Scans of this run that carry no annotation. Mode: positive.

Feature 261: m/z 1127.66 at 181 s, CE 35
904.170 100

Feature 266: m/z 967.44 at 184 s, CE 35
862.330 100

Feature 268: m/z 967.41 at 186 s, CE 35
495.511 100
366.946 38

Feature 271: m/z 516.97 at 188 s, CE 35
435.079 100

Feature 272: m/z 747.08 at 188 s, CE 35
361.843 100
288.796 26
659.365 23

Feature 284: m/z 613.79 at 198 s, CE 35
556.226 100

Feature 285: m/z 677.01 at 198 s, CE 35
258.598 100

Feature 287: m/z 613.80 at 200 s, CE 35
353.258 100

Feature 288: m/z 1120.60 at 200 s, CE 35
619.170 100

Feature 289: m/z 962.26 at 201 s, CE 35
645.324 100
378.954 62

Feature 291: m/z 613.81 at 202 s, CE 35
389.641 100
355.061 14

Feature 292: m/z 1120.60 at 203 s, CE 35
532.018 100

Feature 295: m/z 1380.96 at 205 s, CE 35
1297.026 100

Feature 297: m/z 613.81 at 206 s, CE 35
224.596 100
596.795 14

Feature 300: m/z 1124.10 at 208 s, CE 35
505.084 100
888.273 27
389.133 12

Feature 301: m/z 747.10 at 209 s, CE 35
650.740 100

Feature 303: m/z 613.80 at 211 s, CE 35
302.552 100

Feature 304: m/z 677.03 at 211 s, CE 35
394.219 100

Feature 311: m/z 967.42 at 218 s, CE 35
443.190 100

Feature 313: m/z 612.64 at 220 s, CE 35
439.065 100

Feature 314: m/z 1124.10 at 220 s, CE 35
1077.594 100
337.350 38
937.064 28

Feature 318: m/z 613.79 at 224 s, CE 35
219.053 100
600.199 97
572.777 60

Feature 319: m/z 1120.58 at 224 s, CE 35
318.466 100
745.208 42
536.708 26

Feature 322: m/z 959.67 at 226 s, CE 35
746.844 100
570.602 23
667.608 18

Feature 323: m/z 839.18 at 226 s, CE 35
428.810 100

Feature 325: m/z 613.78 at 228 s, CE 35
352.323 100

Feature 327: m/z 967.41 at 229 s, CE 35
277.063 100

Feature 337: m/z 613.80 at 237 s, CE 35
579.002 100
348.628 73

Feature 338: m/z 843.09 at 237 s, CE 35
789.357 100
435.024 67

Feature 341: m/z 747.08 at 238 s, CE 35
297.908 100

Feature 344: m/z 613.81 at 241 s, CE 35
515.370 100

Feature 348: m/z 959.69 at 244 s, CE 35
546.352 100

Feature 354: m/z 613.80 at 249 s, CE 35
546.868 100
381.257 48

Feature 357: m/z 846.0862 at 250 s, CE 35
655.405 100

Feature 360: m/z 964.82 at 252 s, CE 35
678.433 100
464.483 42

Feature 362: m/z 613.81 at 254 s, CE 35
469.104 100

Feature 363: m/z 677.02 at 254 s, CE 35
425.595 100

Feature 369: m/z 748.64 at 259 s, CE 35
232.444 100
319.191 75
599.563 49
435.230 28

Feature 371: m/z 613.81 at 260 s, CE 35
159.741 100

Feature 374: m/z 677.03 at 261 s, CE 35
377.447 100

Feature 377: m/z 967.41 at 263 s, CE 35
278.697 100
358.046 84

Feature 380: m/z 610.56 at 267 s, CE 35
283.774 100
517.116 76

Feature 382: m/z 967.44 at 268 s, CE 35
652.731 100

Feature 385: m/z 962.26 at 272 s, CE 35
483.182 100
763.817 42

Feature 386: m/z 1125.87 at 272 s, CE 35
1059.019 100
429.115 72

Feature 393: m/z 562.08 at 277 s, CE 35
194.720 100
226.438 36

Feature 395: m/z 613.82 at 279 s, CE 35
381.265 100

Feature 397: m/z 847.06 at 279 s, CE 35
654.237 100

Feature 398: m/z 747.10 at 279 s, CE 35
321.960 100

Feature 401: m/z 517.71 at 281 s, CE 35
249.794 100

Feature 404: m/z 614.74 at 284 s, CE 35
159.452 100

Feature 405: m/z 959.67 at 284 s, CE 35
538.409 100

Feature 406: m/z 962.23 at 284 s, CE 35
917.295 100
777.802 67
428.626 60

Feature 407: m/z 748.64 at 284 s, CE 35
349.764 100
688.235 85

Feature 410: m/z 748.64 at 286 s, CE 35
387.691 100

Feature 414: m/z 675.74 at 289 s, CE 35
293.997 100
237.524 75

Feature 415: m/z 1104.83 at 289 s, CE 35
787.174 100
986.852 39

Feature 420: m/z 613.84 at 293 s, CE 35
310.931 100
267.381 87
185.920 81

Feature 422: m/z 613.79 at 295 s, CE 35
610.675 100
460.183 63

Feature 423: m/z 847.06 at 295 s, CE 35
582.327 100

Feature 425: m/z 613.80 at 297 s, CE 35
588.511 100

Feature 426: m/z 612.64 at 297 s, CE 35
265.331 100

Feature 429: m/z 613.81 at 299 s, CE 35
358.733 100

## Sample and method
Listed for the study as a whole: food metagenome, blank sample
Acquired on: LTQ-FT (Thermo Fisher Scientific)
Sample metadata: organism: food metagenome; food: Liquid milk
Project: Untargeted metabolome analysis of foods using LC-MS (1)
